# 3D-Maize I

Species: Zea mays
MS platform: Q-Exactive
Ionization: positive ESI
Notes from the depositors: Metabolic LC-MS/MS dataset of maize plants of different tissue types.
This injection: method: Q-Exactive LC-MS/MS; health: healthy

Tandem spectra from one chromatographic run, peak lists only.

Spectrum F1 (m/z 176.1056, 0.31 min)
vs, above 50% of base peak: 134.0713; 135.0792; 176.1057 | s, 15-50%: 82.0532; 88.0230; 95.0618; 108.0697; 150.0551 | m, 4-15%: 83.0614; 86.0249; 87.0452; 94.0540; 120.0566; 136.0643; 136.0844; 153.0912; 161.0839; 171.1014 | w, below 4%: 87.0166

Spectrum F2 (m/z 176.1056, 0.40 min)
vs, above 50% of base peak: 134.0712; 135.0794; 176.1056 | s, 15-50%: 82.0539; 88.0229; 94.0539; 95.0617; 108.0699; 150.0568 | m, 4-15%: 76.1087; 83.0614; 93.0460; 107.0620; 109.0147; 114.0927; 120.0568; 136.0648; 161.0837; 169.8022

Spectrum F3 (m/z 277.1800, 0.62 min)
vs, above 50% of base peak: 87.0446; 172.0968 | m, 4-15%: 149.0255; 158.0812; 173.1027 | w, below 4%: 213.9259

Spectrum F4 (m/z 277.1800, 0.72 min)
vs, above 50% of base peak: 87.0446; 172.0968 | m, 4-15%: 149.0236; 158.0836; 173.1026 | w, below 4%: 213.9255

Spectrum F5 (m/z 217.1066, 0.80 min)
vs, above 50% of base peak: 155.0724; 157.0282; 173.0811; 190.9562; 194.9436; 217.1060 | s, 15-50%: 83.0505; 87.0455; 111.0445; 158.0837; 172.9451 | m, 4-15%: 85.0299; 89.0610; 101.0613; 129.0564; 154.9333; 158.0309; 163.0066; 195.9451; 195.9610; 199.0983; 213.9719

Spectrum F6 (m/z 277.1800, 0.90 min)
vs, above 50% of base peak: 87.0446; 172.0967 | m, 4-15%: 149.0253; 158.0832; 173.1026; 213.9256 | w, below 4%: 86.0611

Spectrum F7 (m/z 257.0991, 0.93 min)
vs, above 50% of base peak: 89.0607; 141.1791; 152.9106; 155.0717; 166.1319; 194.9456; 203.7858

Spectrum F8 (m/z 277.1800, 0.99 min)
vs, above 50% of base peak: 172.0968 | s, 15-50%: 87.0446 | m, 4-15%: 149.0256; 158.0833; 173.0844; 173.1004; 213.9262

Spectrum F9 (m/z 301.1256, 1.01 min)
vs, above 50% of base peak: 301.1262 | s, 15-50%: 102.0930; 140.0722 | m, 4-15%: 85.0296; 101.0608; 133.0877; 182.0834 | w, below 4%: 102.0868; 112.0771

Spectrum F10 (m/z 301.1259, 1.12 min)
vs, above 50% of base peak: 301.1258 | s, 15-50%: 140.0725 | m, 4-15%: 85.0293; 86.0981; 95.0503; 97.0302; 101.0612; 182.0840 | w, below 4%: 111.0641; 113.0614; 133.0878; 274.1827

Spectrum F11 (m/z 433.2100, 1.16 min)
vs, above 50% of base peak: 155.0703 | s, 15-50%: 111.0457; 173.0809; 217.1070; 433.2070 | m, 4-15%: 83.0497; 127.0772; 129.0562; 156.0759; 389.1870

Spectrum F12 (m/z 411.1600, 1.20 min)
vs, above 50% of base peak: 411.1613 | m, 4-15%: 85.4351; 274.3876; 301.1445

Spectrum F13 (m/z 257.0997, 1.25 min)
vs, above 50% of base peak: 257.0993 | m, 4-15%: 87.0453; 89.0610; 155.0715

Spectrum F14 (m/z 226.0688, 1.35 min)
vs, above 50% of base peak: 158.0812 | s, 15-50%: 90.9772 | m, 4-15%: 86.0615; 86.0977; 100.1137; 159.0867; 163.9427; 181.9537; 203.9408; 208.0639 | w, below 4%: 81.0710; 113.9649; 128.9521; 149.0979; 180.0669; 184.9719

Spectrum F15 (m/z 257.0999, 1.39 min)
vs, above 50% of base peak: 257.0995 | m, 4-15%: 84.9607; 87.0452; 155.0715; 176.9853

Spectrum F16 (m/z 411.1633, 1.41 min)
vs, above 50% of base peak: 411.1613 | m, 4-15%: 84.4320; 95.6467; 140.2550; 179.2434; 203.6514; 212.6909; 361.5730

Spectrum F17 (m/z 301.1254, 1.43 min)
vs, above 50% of base peak: 86.0980; 89.0612 | s, 15-50%: 89.9112; 130.0510; 147.0776; 153.9860; 239.9620

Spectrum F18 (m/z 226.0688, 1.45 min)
vs, above 50% of base peak: 158.0811 | s, 15-50%: 90.9781 | m, 4-15%: 86.0615; 159.0870; 163.9426; 180.0678; 181.9536; 208.0637 | w, below 4%: 86.0976; 121.1023; 146.9622; 178.0514; 203.9406

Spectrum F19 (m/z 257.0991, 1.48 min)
vs, above 50% of base peak: 257.0994 | m, 4-15%: 87.0454; 89.0613; 112.9556; 155.0722; 185.1913

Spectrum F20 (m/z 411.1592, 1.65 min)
vs, above 50% of base peak: 111.9871; 117.9284; 133.9272; 246.9031; 276.1521; 284.7612; 399.7340

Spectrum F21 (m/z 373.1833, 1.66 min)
vs, above 50% of base peak: 178.0497; 373.1837 | s, 15-50%: 196.0636; 201.0404; 357.1126 | m, 4-15%: 90.9779; 147.0455; 148.0486; 150.0563; 193.1217; 195.1384; 203.0554; 313.1205 | w, below 4%: 75.0635; 134.0504; 196.0480

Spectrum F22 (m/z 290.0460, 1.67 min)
vs, above 50% of base peak: 131.9673; 211.0650; 262.0141 | s, 15-50%: 181.0568; 210.0597; 212.0036; 290.0468 | m, 4-15%: 84.9606; 87.0453; 101.0616; 123.1181; 172.0984; 180.0485; 202.1092; 225.9814; 230.0127; 268.0172; 270.1814 | w, below 4%: 138.9932

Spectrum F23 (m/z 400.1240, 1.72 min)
vs, above 50% of base peak: 81.0705; 85.0298; 127.0391; 152.0726; 194.0842 | s, 15-50%: 79.0557; 81.0349; 97.0300; 109.0300; 182.0829; 189.0414; 218.0851; 260.0961 | m, 4-15%: 99.0453; 103.0403; 105.0193; 107.0506; 145.0508; 166.0877; 177.0566; 202.1093; 261.0981

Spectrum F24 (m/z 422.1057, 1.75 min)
vs, above 50% of base peak: 422.1041 | s, 15-50%: 378.1209 | m, 4-15%: 110.8814; 161.9696; 203.2386; 224.0578; 283.2077; 336.1089

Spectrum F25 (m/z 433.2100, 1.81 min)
vs, above 50% of base peak: 155.0702 | s, 15-50%: 173.0811; 217.1073; 237.1121; 433.2062 | m, 4-15%: 83.0506; 111.0444; 129.0563; 149.0983; 156.0761; 167.0724; 177.0936; 179.0729; 191.1065; 193.0864; 209.1568; 219.1014; 389.1806

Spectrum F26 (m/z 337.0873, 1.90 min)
vs, above 50% of base peak: 211.0649; 337.0889 | s, 15-50%: 136.0774; 147.0459; 164.0728; 181.0574; 210.0594; 292.0319 | m, 4-15%: 131.9678; 133.9652; 134.9687; 176.0724; 180.0507; 180.0674; 195.9685; 198.0777; 256.0991; 272.7448

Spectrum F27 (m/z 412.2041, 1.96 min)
vs, above 50% of base peak: 412.2037 | m, 4-15%: 370.0813 | w, below 4%: 85.0299; 87.0456; 203.0546; 262.8819; 294.9976; 301.1449; 394.0303

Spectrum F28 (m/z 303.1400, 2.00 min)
vs, above 50% of base peak: 303.1414 | m, 4-15%: 113.9651; 127.0401; 128.1087; 146.1176; 178.0521 | w, below 4%: 81.0346; 81.0714; 85.0295; 88.0774; 90.9489; 90.9780; 97.0296; 109.0299; 131.9757; 144.1033; 150.0564; 218.9622; 228.0686; 231.0898; 287.1409; 294.3120

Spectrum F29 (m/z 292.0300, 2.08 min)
vs, above 50% of base peak: 131.9670; 211.0647 | s, 15-50%: 181.0543 | m, 4-15%: 87.0455; 122.0716; 133.9639; 172.0990; 180.0463; 186.1126; 199.0680; 210.0601; 212.0686 | w, below 4%: 211.0377

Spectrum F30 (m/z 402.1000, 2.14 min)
vs, above 50% of base peak: 177.0547 | s, 15-50%: 145.0284; 178.0585

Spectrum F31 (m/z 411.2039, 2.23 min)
vs, above 50% of base peak: 411.2062 | m, 4-15%: 184.0749 | w, below 4%: 87.0452; 104.1084; 135.1169; 157.0084; 203.0556; 325.0404; 361.9935; 377.0545

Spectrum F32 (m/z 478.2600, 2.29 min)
vs, above 50% of base peak: 184.1695 | s, 15-50%: 411.2006 | m, 4-15%: 84.0820; 89.0608; 149.0612; 153.8549; 155.0716; 177.0570; 209.0838; 211.9288; 215.0499; 277.0793; 309.7804; 383.4059; 402.9054; 410.9659

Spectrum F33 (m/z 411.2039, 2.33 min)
vs, above 50% of base peak: 411.2065 | w, below 4%: 95.9736; 96.0197; 118.8473; 121.9752; 169.0486; 187.9597; 229.1696; 231.0486; 379.0929; 380.0938

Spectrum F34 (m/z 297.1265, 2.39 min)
vs, above 50% of base peak: 177.0215 | s, 15-50%: 159.0109; 252.0686 | m, 4-15%: 130.9814; 148.9903; 178.0248 | w, below 4%: 160.0167; 179.0200; 253.0755

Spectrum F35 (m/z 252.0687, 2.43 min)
vs, above 50% of base peak: 177.0216 | s, 15-50%: 148.9903; 159.0110 | m, 4-15%: 87.0446; 130.9798; 172.0968; 178.0249 | w, below 4%: 88.9697; 105.0009; 179.0163

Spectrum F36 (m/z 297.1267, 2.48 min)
vs, above 50% of base peak: 177.0216 | s, 15-50%: 159.0110; 252.0686 | m, 4-15%: 130.9798; 148.9903; 178.0247; 253.0719 | w, below 4%: 160.0143; 179.0160

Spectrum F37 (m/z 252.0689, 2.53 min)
vs, above 50% of base peak: 177.0216 | s, 15-50%: 148.9904; 159.0110 | m, 4-15%: 130.9798; 178.0248 | w, below 4%: 88.9697; 105.0008; 160.0143; 172.0968

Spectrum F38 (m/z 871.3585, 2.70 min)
vs, above 50% of base peak: 204.0654; 682.2571 | s, 15-50%: 166.0885; 325.1228; 367.1295; 488.1860; 683.2607 | m, 4-15%: 138.0928; 140.9330; 205.0710; 333.1465; 334.1513; 335.1092; 337.1673; 339.1383; 341.1191; 353.1158; 355.1323; 357.1474; 506.2003; 520.2164; 627.2558

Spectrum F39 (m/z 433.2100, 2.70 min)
vs, above 50% of base peak: 155.0702 | s, 15-50%: 173.0809; 433.2064 | m, 4-15%: 83.0505; 101.0612; 111.0457; 127.0770; 129.0548; 156.0739; 217.1068; 303.0540; 389.1806 | w, below 4%: 202.1099

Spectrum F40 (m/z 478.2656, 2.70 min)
vs, above 50% of base peak: 272.0963 | s, 15-50%: 300.0913; 317.0672; 433.2171 | m, 4-15%: 85.0296; 108.0645; 112.8598; 155.0720; 299.1261

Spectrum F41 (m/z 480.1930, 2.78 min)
vs, above 50% of base peak: 272.0916 | s, 15-50%: 273.0952; 300.0862; 317.0659; 318.0680 | m, 4-15%: 85.0299; 257.0717; 301.0953; 318.0968; 318.1054; 318.1358; 348.1107 | w, below 4%: 319.0738

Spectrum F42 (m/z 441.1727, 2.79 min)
vs, above 50% of base peak: 289.0529 | m, 4-15%: 87.0455; 245.0673; 287.0419; 290.0604; 397.1825; 398.1900 | w, below 4%: 202.1091

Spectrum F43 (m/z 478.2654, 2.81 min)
vs, above 50% of base peak: 272.0916; 317.0655 | s, 15-50%: 300.0866 | m, 4-15%: 85.0298; 97.0297; 318.0677; 318.1016; 318.1359 | w, below 4%: 302.0456

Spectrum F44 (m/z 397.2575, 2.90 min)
vs, above 50% of base peak: 397.2564 | w, below 4%: 85.0297; 93.9413; 111.0455; 123.1183; 145.0513; 147.0666; 199.0810; 367.2528

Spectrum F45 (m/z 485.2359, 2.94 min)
vs, above 50% of base peak: 485.2355 | s, 15-50%: 441.2455 | m, 4-15%: 442.2485 | w, below 4%: 81.0661; 81.0710; 85.0299; 87.0453; 109.1024; 123.1183; 127.0011; 127.0414; 151.9975; 188.2159; 202.1104; 227.0559; 245.0661; 271.0469; 289.0583; 381.2299; 399.2390; 400.2376; 465.4374

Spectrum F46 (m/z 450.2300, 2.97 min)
vs, above 50% of base peak: 155.0703; 433.2076 | s, 15-50%: 141.0173; 173.0836; 217.1103; 288.0630; 296.1535; 434.2111 | m, 4-15%: 81.0712; 85.0295; 95.0872; 111.0456; 113.0005; 113.0221; 123.1185; 156.0761; 202.1093; 288.1249; 288.2280; 376.8953; 389.1353; 389.1841

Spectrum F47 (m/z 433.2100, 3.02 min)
vs, above 50% of base peak: 155.0703 | s, 15-50%: 173.0809; 217.1070; 433.2069 | m, 4-15%: 83.0496; 111.0457; 127.0770; 129.0562; 156.0738; 202.1105; 389.1805 | w, below 4%: 81.0713; 123.1186; 390.1900

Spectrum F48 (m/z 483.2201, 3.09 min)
vs, above 50% of base peak: 483.2201 | s, 15-50%: 439.2303 | m, 4-15%: 397.2259; 440.2388 | w, below 4%: 81.0709; 84.0818; 87.0452; 123.1187; 172.0984; 202.1097; 271.0466; 351.0587

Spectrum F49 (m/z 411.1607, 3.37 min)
vs, above 50% of base peak: 411.1606 | s, 15-50%: 131.0718 | m, 4-15%: 81.0711; 85.0293; 99.0226; 123.1181; 157.8594; 202.1110; 298.3089; 371.1943

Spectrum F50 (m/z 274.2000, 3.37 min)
vs, above 50% of base peak: 174.9688 | m, 4-15%: 81.0712; 87.0455; 95.0866; 101.0607; 105.0710; 123.1179; 132.9601; 133.1030; 135.1181; 147.1182; 167.9769; 172.9747; 186.9719; 202.1095; 212.1439; 212.1672; 219.0940; 232.9318; 246.0232; 247.0895 | w, below 4%: 150.9708

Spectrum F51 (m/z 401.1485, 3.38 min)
vs, above 50% of base peak: 144.9828; 158.9965; 162.9913; 177.0070; 205.0052; 265.0233 | s, 15-50%: 81.0712; 98.9770; 116.9878; 134.9986; 202.1110; 219.0211; 223.0127 | m, 4-15%: 121.1023; 123.1179; 143.0958; 211.0610; 266.0324; 283.0374; 355.1458; 373.1571; 401.1511

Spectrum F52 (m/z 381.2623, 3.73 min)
vs, above 50% of base peak: 381.2610 | w, below 4%: 81.0711; 84.0820; 107.0864; 109.1025; 113.0056; 123.1180; 125.0963; 133.1038; 143.0957; 177.0563; 180.1961; 182.7792; 193.1657; 202.1087; 351.2532

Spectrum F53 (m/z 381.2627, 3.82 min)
vs, above 50% of base peak: 381.2614 | m, 4-15%: 177.0569; 202.1088; 323.2712 | w, below 4%: 81.0711; 90.9780; 95.0866; 123.1183; 160.0687; 174.0365; 232.7850; 341.6508; 351.2566

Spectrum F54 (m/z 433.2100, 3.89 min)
vs, above 50% of base peak: 155.0703 | s, 15-50%: 173.0810; 433.2065 | m, 4-15%: 83.0506; 111.0444; 119.0873; 129.0563; 156.0736; 217.1105; 389.1822 | w, below 4%: 202.1108

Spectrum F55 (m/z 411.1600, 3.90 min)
vs, above 50% of base peak: 411.1624 | m, 4-15%: 123.1184; 285.1030 | w, below 4%: 87.0455; 105.0717; 127.0392; 130.1216; 133.0673; 134.8676; 143.0952; 177.8433; 191.1428; 202.1107; 267.0948; 327.8283; 384.0652

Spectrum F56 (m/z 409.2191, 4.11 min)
vs, above 50% of base peak: 409.2186 | m, 4-15%: 81.0711 | w, below 4%: 82.0216; 90.9770; 105.0710; 123.1182; 133.0659; 154.0920; 202.1098; 279.0350; 400.3341

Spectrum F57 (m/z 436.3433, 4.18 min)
vs, above 50% of base peak: 149.0253 | m, 4-15%: 81.0710; 86.0615; 109.1024; 123.1176; 125.9818; 150.0278; 167.0356; 202.1098

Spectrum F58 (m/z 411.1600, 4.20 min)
vs, above 50% of base peak: 411.1623 | m, 4-15%: 95.0867; 123.1182; 133.0663; 202.1100 | w, below 4%: 81.0713; 87.0456; 87.9991; 110.8646; 133.1018; 213.0928; 255.1417; 310.2777; 332.7073; 337.2086; 339.2160

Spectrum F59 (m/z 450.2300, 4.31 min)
vs, above 50% of base peak: 155.0703; 433.2070 | s, 15-50%: 111.0457; 173.0835; 217.1107; 434.2184 | m, 4-15%: 81.0713; 83.0502; 129.0564; 156.0751; 389.1867 | w, below 4%: 123.1174; 175.8784; 286.1852

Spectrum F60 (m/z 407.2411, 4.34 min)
vs, above 50% of base peak: 407.2403 | m, 4-15%: 123.1188 | w, below 4%: 143.0962; 145.0513; 155.0717; 301.1765; 356.9496; 366.9776; 384.1008
